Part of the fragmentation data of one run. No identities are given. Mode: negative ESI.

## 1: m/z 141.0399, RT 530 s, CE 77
59.0139(999)

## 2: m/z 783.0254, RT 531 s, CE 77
305.0244(75)
291.0078(69)
223.0200(114)
209.0051(63)
141.0172(999)
127.0015(430)

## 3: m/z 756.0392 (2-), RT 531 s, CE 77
1187.8613(939)
1003.8135(985)
706.3958(946)
574.8570(999)
379.6407(968)
349.7383(962)
308.9385(980)
284.0947(940)
245.0766(982)
237.8172(979)

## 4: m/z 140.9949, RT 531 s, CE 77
59.0140(999)

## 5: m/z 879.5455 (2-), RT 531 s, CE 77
469.0295(22)
388.0316(22)
387.0262(286)
306.0269(54)
305.0232(999)
224.0240(26)
223.0202(738)

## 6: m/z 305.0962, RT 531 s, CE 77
141.0172(523)
59.0139(999)

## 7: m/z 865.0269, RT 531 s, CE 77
373.0121(26)
305.0231(128)
291.0079(76)
223.0202(150)
209.0044(69)
141.0171(999)
127.0015(404)

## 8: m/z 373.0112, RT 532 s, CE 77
141.0172(737)
127.0015(999)
59.0139(987)

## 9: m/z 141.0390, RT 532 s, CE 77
59.0140(999)

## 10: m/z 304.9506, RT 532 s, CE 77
141.0173(532)
59.0140(999)

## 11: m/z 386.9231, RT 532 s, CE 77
141.0172(999)
59.0140(927)

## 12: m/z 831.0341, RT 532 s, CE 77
305.0287(193)
141.0173(999)
125.4529(170)
116.9915(160)
90.4775(163)

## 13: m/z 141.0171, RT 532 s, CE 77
59.0139(999)

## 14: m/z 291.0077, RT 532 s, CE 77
141.0172(237)
127.0015(463)
59.0139(999)

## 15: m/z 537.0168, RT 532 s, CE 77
223.0198(51)
209.0045(55)
141.0171(999)
127.0015(789)
59.0139(682)

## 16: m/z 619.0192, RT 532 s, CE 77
291.0083(32)
223.0198(83)
209.0043(73)
141.0171(999)
127.0015(606)

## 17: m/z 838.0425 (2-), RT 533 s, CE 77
1619.2914(498)
544.3033(366)
432.7227(432)
382.2090(378)
380.0167(483)
352.2613(418)
327.6815(370)
305.0239(999)
259.6765(365)
223.0190(919)

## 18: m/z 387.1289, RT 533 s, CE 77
141.0172(999)
59.0139(812)

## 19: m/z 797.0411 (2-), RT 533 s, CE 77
387.0265(189)
305.0232(999)
223.0202(856)

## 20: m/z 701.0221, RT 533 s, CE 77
305.0229(46)
291.0074(71)
223.0200(116)
209.0043(86)
141.0171(999)
127.0014(529)

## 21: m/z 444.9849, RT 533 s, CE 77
413.7125(31)
141.0173(142)
116.9726(999)
59.0139(208)
51.0117(27)

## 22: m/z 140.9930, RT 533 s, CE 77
59.0139(999)

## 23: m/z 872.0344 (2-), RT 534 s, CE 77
1719.0948(932)
961.1914(871)
305.0238(999)
244.2369(721)

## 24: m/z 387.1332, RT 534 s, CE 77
141.0172(999)
59.0139(885)

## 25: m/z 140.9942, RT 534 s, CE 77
59.0139(999)

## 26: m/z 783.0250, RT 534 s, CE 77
305.0230(78)
291.0077(74)
223.0204(121)
209.0045(56)
141.0171(999)
127.0014(445)

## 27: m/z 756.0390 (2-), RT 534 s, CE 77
1411.8032(940)
1030.0109(963)
651.0468(999)
483.3843(894)

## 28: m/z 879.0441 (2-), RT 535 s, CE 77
387.0264(319)
305.0232(999)
223.0201(735)

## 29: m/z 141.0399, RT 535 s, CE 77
59.0139(999)

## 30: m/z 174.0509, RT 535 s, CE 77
160.5214(31)
92.0476(999)
83.4210(32)
59.0140(128)
41.7503(30)

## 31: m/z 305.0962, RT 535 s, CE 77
141.0171(564)
59.0139(999)

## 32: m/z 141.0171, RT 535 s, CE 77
59.0139(999)

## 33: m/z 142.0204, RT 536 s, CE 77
60.0173(952)
59.0139(999)

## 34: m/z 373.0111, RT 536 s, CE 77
141.0171(581)
127.0014(792)
59.0139(999)

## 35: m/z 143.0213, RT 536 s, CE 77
61.0181(995)
60.0172(113)
59.0139(999)

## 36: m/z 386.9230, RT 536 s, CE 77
141.0171(999)
59.0139(965)

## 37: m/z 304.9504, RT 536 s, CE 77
141.0171(563)
59.0139(999)

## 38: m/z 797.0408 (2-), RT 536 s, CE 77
387.0258(210)
305.0231(999)
223.0201(898)

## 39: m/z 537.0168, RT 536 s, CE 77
223.0202(40)
209.0050(56)
141.0171(999)
127.0015(779)
59.0139(627)

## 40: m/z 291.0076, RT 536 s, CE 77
141.0171(286)
127.0015(461)
59.0139(999)

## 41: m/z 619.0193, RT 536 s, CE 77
291.0072(29)
223.0202(68)
209.0043(63)
141.0171(999)
127.0014(594)

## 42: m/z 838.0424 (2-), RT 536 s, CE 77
1482.2729(234)
1232.6920(302)
933.1550(223)
903.0776(248)
538.2697(243)
387.0277(602)
305.0231(999)
223.0207(804)

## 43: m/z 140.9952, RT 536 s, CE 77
59.0139(999)

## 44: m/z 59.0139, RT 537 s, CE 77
59.0140(999)
51.0287(593)

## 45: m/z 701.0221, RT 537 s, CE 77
305.0221(34)
291.0069(40)
223.0200(88)
209.0046(65)
141.0171(999)
127.0014(555)

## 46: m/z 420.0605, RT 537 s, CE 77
250.1289(43)
174.0506(610)
141.0171(197)
92.0476(999)
77.0443(48)
64.8831(47)
59.0139(569)

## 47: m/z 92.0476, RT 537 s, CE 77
92.0476(999)
86.5774(31)
58.0440(33)
54.2687(27)

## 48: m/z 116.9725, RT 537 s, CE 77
116.9730(361)
73.0298(324)
59.0138(999)

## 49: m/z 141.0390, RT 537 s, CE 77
59.0139(999)

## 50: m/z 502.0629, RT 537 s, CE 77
218.2516(43)
187.8502(48)
174.0508(841)
169.1222(44)
141.0172(536)
92.0477(999)
59.0139(558)

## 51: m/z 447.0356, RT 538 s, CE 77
283.0277(53)
246.7678(44)
201.0256(999)
165.8924(58)
141.0166(79)
118.9698(344)
110.0392(43)
73.0809(47)
59.0139(633)

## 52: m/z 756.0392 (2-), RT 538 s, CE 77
552.2204(918)
549.3873(999)

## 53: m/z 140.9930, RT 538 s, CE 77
59.0139(999)

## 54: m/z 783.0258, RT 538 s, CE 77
305.0231(63)
291.0078(68)
223.0204(131)
209.0051(69)
141.0170(999)
127.0015(418)

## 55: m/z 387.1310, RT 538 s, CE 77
141.0171(999)
59.0139(841)

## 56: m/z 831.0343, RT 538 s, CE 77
478.4508(214)
409.0487(156)
299.9904(212)
187.2177(154)
174.0506(328)
141.0171(999)
101.1377(161)
92.0476(372)

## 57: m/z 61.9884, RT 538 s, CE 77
61.9885(999)
53.4931(10)
45.9936(74)
41.3890(11)

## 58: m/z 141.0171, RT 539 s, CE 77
59.0139(999)

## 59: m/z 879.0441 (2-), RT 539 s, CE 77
469.0296(21)
387.0264(304)
305.0231(999)
223.0201(652)

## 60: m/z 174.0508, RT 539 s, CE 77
92.0476(999)
59.0140(89)

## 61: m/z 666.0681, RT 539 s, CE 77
630.3633(36)
256.0543(98)
223.0203(57)
174.0507(999)
141.0172(935)
105.1439(41)
92.0477(701)

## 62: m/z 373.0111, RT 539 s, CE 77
141.0172(551)
127.0015(772)
59.0139(999)

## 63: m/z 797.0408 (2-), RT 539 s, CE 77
387.0264(195)
305.0231(999)
223.0201(906)

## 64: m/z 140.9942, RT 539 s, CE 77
59.0139(999)

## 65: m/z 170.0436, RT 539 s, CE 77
153.0657(61)
139.6925(26)
131.1959(24)
88.0405(999)
77.1308(26)
59.0141(101)

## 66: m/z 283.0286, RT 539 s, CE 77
201.0262(442)
118.9699(123)
59.0139(999)

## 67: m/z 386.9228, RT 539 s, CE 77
141.0172(999)
59.0139(821)

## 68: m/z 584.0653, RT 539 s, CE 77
371.1958(45)
298.1754(43)
196.0435(37)
174.0507(999)
141.0172(778)
131.9308(43)
92.0476(966)

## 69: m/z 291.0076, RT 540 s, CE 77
141.0173(216)
127.0015(430)
59.0139(999)

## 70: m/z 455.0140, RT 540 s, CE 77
209.0043(26)
141.0172(852)
127.0015(861)
59.0139(999)

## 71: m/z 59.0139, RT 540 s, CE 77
59.0139(999)
58.3995(305)

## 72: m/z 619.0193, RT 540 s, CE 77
291.0070(35)
223.0214(67)
209.0048(57)
141.0171(999)
127.0014(676)

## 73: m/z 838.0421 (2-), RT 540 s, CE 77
992.6084(539)
583.3227(519)
387.0275(717)
305.0232(999)
227.8483(417)
223.0215(617)

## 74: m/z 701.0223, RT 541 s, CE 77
305.0245(44)
291.0079(60)
223.0207(115)
209.0037(63)
141.0172(999)
127.0015(561)

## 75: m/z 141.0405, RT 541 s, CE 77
59.0140(999)

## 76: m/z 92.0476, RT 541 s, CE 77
92.0476(999)
79.4304(11)
63.5406(11)

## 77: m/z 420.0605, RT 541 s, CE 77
379.0593(33)
264.2867(35)
174.0507(562)
141.0173(254)
92.0476(999)
59.0139(482)
55.0228(39)
50.0409(38)

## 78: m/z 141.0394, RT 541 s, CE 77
59.0140(999)

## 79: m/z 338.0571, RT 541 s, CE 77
243.8746(45)
184.0834(39)
174.0504(355)
141.0177(96)
92.0476(999)
59.0139(385)

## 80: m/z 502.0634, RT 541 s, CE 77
487.6808(51)
370.2144(46)
343.8336(41)
174.0508(864)
141.0172(489)
92.0476(999)
59.0139(549)

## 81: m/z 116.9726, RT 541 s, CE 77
73.0297(327)
59.0140(999)
51.0619(173)

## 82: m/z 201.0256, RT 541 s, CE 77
201.0253(48)
119.0169(42)
94.1073(32)
84.8845(30)
67.0217(35)
59.0139(999)

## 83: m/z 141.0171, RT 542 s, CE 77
59.0140(999)

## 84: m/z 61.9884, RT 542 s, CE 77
61.9885(999)
45.9935(79)

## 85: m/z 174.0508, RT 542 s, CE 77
92.0476(999)
59.0140(80)

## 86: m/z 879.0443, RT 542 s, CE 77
387.0264(25)
305.0233(161)
223.0202(147)
141.0171(999)

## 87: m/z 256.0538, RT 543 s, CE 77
156.8347(268)
143.8279(227)
140.8437(223)
128.1038(225)
92.0478(999)

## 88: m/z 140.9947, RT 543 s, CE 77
59.0139(999)

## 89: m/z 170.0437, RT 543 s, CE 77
153.0647(54)
88.0406(999)
72.0095(61)
59.0141(84)

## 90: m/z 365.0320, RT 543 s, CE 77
201.0260(980)
157.0369(126)
118.9693(475)
59.0140(999)

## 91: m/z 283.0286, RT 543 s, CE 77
201.0264(627)
157.0355(114)
120.9634(84)
59.0140(999)

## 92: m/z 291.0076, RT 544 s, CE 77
141.0173(243)
127.0015(516)
106.0188(26)
59.0139(999)
51.0359(23)

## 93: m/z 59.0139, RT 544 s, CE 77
59.0140(999)
44.8129(374)

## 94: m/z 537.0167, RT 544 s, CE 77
223.0206(28)
209.0050(70)
141.0172(999)
127.0015(713)
59.0139(697)

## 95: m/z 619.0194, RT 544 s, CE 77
305.0269(25)
223.0210(77)
209.0051(63)
141.0172(999)
127.0015(618)

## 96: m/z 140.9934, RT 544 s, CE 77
59.0139(999)

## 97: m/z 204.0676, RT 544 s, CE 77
122.0646(999)
94.9483(25)
92.3474(26)
76.0315(653)
73.5450(24)
63.3108(23)
56.7160(22)
52.0975(26)

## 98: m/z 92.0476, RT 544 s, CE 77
92.0477(999)
80.1353(14)
56.5948(16)

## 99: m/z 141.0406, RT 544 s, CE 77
59.0140(999)

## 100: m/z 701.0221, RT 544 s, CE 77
642.9236(23)
305.0225(38)
291.0076(52)
223.0197(98)
209.0050(70)
141.0172(999)
127.0015(515)

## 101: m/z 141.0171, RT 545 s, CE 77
59.0139(999)

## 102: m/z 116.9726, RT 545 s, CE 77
73.0300(222)
59.0140(999)
49.4996(231)
45.7849(224)

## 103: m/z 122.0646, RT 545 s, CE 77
122.0646(203)
76.0316(999)

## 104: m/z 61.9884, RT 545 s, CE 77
61.9885(999)
45.9935(55)

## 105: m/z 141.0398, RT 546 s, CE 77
59.0139(999)

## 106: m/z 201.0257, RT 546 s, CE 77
201.0253(47)
157.0361(70)
119.0170(38)
59.0139(999)

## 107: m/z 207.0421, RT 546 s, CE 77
188.9668(23)
122.8929(27)
122.0644(113)
76.0318(66)
61.9885(999)

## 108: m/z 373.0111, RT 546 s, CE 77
221.1864(21)
141.0171(719)
127.0015(999)
108.0687(21)
59.0139(906)

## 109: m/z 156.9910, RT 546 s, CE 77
135.5771(60)
112.9230(88)
103.4005(57)
94.0038(66)
83.6594(71)
59.0140(999)
56.1020(63)
50.6269(60)
47.6122(56)

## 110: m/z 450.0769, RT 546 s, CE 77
441.2583(23)
204.0682(256)
181.8026(21)
141.0170(68)
122.0647(999)
76.0315(113)
59.0140(126)

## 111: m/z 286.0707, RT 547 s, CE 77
283.2708(39)
204.0685(65)
178.0255(47)
122.0647(999)
100.8686(48)
99.9635(38)
76.0315(221)
59.0139(42)
54.9655(45)

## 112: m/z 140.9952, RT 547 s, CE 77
59.0139(999)

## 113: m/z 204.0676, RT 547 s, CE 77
122.0646(999)
76.0316(697)

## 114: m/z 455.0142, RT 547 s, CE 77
267.1800(30)
209.0058(32)
141.0172(840)
127.0015(742)
67.0487(26)
59.0139(999)

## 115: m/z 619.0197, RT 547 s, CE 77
553.5826(30)
291.0082(44)
223.0198(57)
209.0056(48)
141.0171(999)
127.0015(628)

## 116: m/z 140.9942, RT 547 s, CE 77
59.0139(999)

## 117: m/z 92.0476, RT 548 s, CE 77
92.0477(999)
65.5311(24)
65.0144(25)

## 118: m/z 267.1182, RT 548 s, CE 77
122.0646(999)
76.0315(449)

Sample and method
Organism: Escherichia coli
Acquired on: Thermo Orbitrap Exploris 240
Preparation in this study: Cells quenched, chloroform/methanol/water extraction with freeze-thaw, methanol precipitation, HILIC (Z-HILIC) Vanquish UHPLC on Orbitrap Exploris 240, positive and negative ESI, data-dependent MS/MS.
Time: 0 h
Material: bacterial cell pellet
Strain: clinical isolate
Dose: 4x MIC
Project: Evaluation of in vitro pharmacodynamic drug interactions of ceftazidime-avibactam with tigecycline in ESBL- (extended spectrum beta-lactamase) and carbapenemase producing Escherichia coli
